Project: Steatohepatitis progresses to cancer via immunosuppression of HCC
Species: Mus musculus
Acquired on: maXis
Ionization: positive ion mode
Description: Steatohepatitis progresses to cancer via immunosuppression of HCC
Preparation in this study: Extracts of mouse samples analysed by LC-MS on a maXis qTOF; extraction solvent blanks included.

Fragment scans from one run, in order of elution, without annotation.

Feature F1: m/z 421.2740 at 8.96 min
strong (>30%): 155.011 183.043 419.327
medium (5-30%): 123.044 137.061 163.151 173.023 335.181 419.227 419.273

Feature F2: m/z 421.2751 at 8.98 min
strong (>30%): 155.011 183.044 419.323
medium (5-30%): 83.091 121.064 123.043 138.093 173.134 191.139 419.231

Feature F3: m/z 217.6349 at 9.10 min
strong (>30%): 149.013 197.123 206.128
medium (5-30%): 98.974 109.103 131.005 167.023 185.040 215.135 216.131

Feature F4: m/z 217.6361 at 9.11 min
strong (>30%): 81.069 131.003 149.014 167.027 197.122 206.128
medium (5-30%): 147.116 166.996 192.125 208.125

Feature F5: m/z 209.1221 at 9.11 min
strong (>30%): 209.122
medium (5-30%): 102.973 131.002 137.060 141.063 144.000 149.110 167.020 181.111 192.106

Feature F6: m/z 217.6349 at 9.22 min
strong (>30%): 149.013 197.122 206.126
medium (5-30%): 81.068 95.086 131.003 167.024 207.130 215.135
weak (<5%): 109.105

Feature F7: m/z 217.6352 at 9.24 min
strong (>30%): 149.014 197.122 206.126
medium (5-30%): 81.072 93.068 98.976 100.991 131.002 167.025 207.132

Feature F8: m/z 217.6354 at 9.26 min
strong (>30%): 131.001 149.013 197.122 206.128
medium (5-30%): 81.069 109.102 121.102 167.026 199.118 215.134

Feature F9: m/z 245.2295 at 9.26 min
strong (>30%): 245.232
medium (5-30%): 109.101 119.089 121.102 130.999 164.984 191.174 206.132 207.124 217.143

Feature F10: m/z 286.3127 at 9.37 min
strong (>30%): 286.310
medium (5-30%): 87.110 97.103 135.121 150.134 239.157 244.163 259.150 262.169 284.340

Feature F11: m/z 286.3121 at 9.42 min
strong (>30%): 286.311
medium (5-30%): 131.030 132.006 209.128 239.229 259.164 277.760
weak (<5%): 100.115 125.097 272.200

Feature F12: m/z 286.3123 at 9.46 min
strong (>30%): 286.311
medium (5-30%): 81.066 85.101 126.027 154.948 219.205 224.064 232.115 233.156 284.335

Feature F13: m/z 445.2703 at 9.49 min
strong (>30%): 445.270
medium (5-30%): 151.078 165.092 177.094 191.108 337.274 443.254 443.312 443.359
weak (<5%): 183.046

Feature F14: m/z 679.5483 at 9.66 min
strong (>30%): 353.269
medium (5-30%): 349.274 350.265 354.272
weak (<5%): 350.764 515.400

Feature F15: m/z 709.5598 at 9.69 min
strong (>30%): 353.268 379.284
medium (5-30%): 354.272 380.288
weak (<5%): 363.267 381.289 528.408 541.414 541.917

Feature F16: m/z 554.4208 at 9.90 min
strong (>30%): 376.276 376.778
medium (5-30%): 223.053 244.154 321.213 339.222 340.227 357.231 377.274 554.418

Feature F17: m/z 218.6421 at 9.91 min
strong (>30%): 149.014 207.136
medium (5-30%): 119.003 131.001 177.166 198.125 198.854 208.783 209.136 217.102

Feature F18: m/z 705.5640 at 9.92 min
strong (>30%): 184.076 349.273
medium (5-30%): 185.078 345.242 346.250 350.277 351.281 379.282 703.573
weak (<5%): 380.284

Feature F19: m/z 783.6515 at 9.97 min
strong (>30%): 184.075 265.255 357.302 427.360
medium (5-30%): 215.183 339.293 358.307 409.350 428.363 429.307

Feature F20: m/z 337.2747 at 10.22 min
strong (>30%): 337.277
medium (5-30%): 89.107 187.978 189.092 196.151 297.999 298.215 317.290 319.147 335.192

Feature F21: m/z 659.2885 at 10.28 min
strong (>30%): 659.288
medium (5-30%): 339.291 340.290 656.457 657.486
weak (<5%): 345.210 347.259 638.311 639.302 656.500

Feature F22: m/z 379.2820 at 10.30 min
strong (>30%): 377.270 379.282
medium (5-30%): 331.217
weak (<5%): 311.329 313.206 319.090 337.264 339.287 361.293 377.328

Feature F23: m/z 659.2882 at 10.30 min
strong (>30%): 659.289
medium (5-30%): 301.215 339.288 340.293 439.214 657.470
weak (<5%): 551.338 639.314 656.443 656.539

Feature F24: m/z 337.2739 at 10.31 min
strong (>30%): 337.273
weak (<5%): 137.132 235.844 303.243 313.209 331.214 335.273

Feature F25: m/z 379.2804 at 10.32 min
strong (>30%): 377.268 379.283
medium (5-30%): 331.218
weak (<5%): 85.061 118.090 185.204 313.209 332.225 362.274 362.316

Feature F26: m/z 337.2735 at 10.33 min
strong (>30%): 337.274
weak (<5%): 298.310 303.238 303.748 313.211 328.051 331.212 332.769 335.251 335.296

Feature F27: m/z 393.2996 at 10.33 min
strong (>30%): 393.301
weak (<5%): 155.013 176.983 186.998 349.184 353.268 367.207 372.201 391.279 391.329

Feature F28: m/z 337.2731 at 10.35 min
strong (>30%): 337.273
weak (<5%): 109.104 131.004 303.244 313.201 335.167 335.203 335.254 335.299 335.355

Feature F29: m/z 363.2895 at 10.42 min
strong (>30%): 363.289
weak (<5%): 122.084 135.092 211.112 258.196 262.228 291.951 341.700 344.187 361.284

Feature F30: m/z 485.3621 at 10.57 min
strong (>30%): 483.346 485.361
medium (5-30%): 190.081 313.279 341.303 447.326 465.338 482.371
weak (<5%): 155.013 352.319

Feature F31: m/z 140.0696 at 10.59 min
strong (>30%): 140.068
medium (5-30%): 114.090

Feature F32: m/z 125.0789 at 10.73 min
strong (>30%): 107.057 116.974

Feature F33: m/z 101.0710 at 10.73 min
strong (>30%): 101.069
medium (5-30%): 89.000 97.030 98.008 99.010

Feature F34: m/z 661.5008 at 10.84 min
strong (>30%): 337.237 661.501
medium (5-30%): 338.240 347.259 551.344 658.477 659.476
weak (<5%): 327.091 337.169 337.188

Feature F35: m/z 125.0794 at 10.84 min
strong (>30%): 78.034 125.081
medium (5-30%): 76.878 115.960 116.969

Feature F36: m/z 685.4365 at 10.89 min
strong (>30%): 685.436
medium (5-30%): 682.510
weak (<5%): 133.090 168.008 173.095 186.131 347.345 552.922 669.408 683.562

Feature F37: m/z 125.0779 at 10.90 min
strong (>30%): 82.054 83.060 108.007 115.964

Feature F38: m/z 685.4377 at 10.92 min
strong (>30%): 685.435
medium (5-30%): 682.503
weak (<5%): 251.022 299.266 377.315 444.170 541.507 682.587 683.464 683.529

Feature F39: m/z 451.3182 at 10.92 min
strong (>30%): 155.014 183.044
medium (5-30%): 81.070 97.100 98.983 99.115 325.311 448.314 449.310 451.322

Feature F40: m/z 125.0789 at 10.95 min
strong (>30%): 125.078
medium (5-30%): 102.968 106.032 108.046

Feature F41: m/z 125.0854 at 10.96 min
strong (>30%): 125.087
medium (5-30%): 85.037 116.970

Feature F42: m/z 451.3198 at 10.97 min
strong (>30%): 155.012 183.043
medium (5-30%): 81.069 87.043 98.984 153.055 184.049 325.309 400.282 449.263

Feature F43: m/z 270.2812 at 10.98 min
strong (>30%): 270.285
medium (5-30%): 131.006 138.925 170.967 171.081 226.260 233.189 265.329

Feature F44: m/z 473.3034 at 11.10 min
strong (>30%): 473.297
medium (5-30%): 165.022 250.110 261.184 279.166 454.303 470.350 471.247 471.328 471.407

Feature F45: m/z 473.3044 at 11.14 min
strong (>30%): 473.302
medium (5-30%): 97.101 121.100 185.038 205.033 266.088 455.360 470.355 471.342 471.407

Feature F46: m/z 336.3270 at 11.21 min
strong (>30%): 336.329
medium (5-30%): 117.069 135.120 139.085 164.078 317.302 318.298
weak (<5%): 126.091 154.123 255.204

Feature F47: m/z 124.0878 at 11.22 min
strong (>30%): 124.088
weak (<5%): 121.958

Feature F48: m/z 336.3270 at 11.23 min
strong (>30%): 317.293 336.327
medium (5-30%): 122.082 165.130 168.142 170.156 244.110 266.176 319.304
weak (<5%): 136.846

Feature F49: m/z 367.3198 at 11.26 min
strong (>30%): 367.321
medium (5-30%): 326.342 365.303
weak (<5%): 158.153 171.136 205.092 327.365 333.671 349.271 350.230

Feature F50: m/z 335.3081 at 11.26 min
strong (>30%): 317.296 335.312
medium (5-30%): 135.096 136.097 149.102 151.090 178.152 247.208 317.177 321.268

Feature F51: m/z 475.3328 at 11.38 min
strong (>30%): 258.188
medium (5-30%): 215.133 228.143 243.171 259.192 473.298 475.329
weak (<5%): 216.137 229.143 473.408

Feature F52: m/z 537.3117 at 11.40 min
strong (>30%): 537.311
weak (<5%): 113.071 238.175 262.265 282.218 282.287 284.295 326.341 467.030 535.553

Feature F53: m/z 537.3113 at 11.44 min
strong (>30%): 537.313
medium (5-30%): 232.134 282.279 284.299 517.329 534.376 535.394 535.432
weak (<5%): 517.294 519.411

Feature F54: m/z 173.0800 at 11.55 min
strong (>30%): 173.080
medium (5-30%): 104.069

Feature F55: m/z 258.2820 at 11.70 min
strong (>30%): 258.283
medium (5-30%): 85.102 115.963 161.134 209.901 215.892 228.898 240.083

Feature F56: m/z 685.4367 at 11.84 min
strong (>30%): 685.437
medium (5-30%): 184.073 643.293
weak (<5%): 313.268 496.330 548.481 548.510 645.303 683.472 683.567

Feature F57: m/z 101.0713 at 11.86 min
strong (>30%): 100.511 101.072
medium (5-30%): 100.076 100.200

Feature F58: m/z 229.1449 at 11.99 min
strong (>30%): 229.145
medium (5-30%): 147.091 148.090 162.092 169.079 182.127 186.981 189.124 207.104 212.245

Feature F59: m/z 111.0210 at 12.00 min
strong (>30%): 88.004 97.010 98.009 100.012 106.013 109.018
medium (5-30%): 78.999 88.077 89.005 93.001

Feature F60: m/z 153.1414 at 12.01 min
strong (>30%): 153.140
medium (5-30%): 98.061 109.078 110.074 126.069
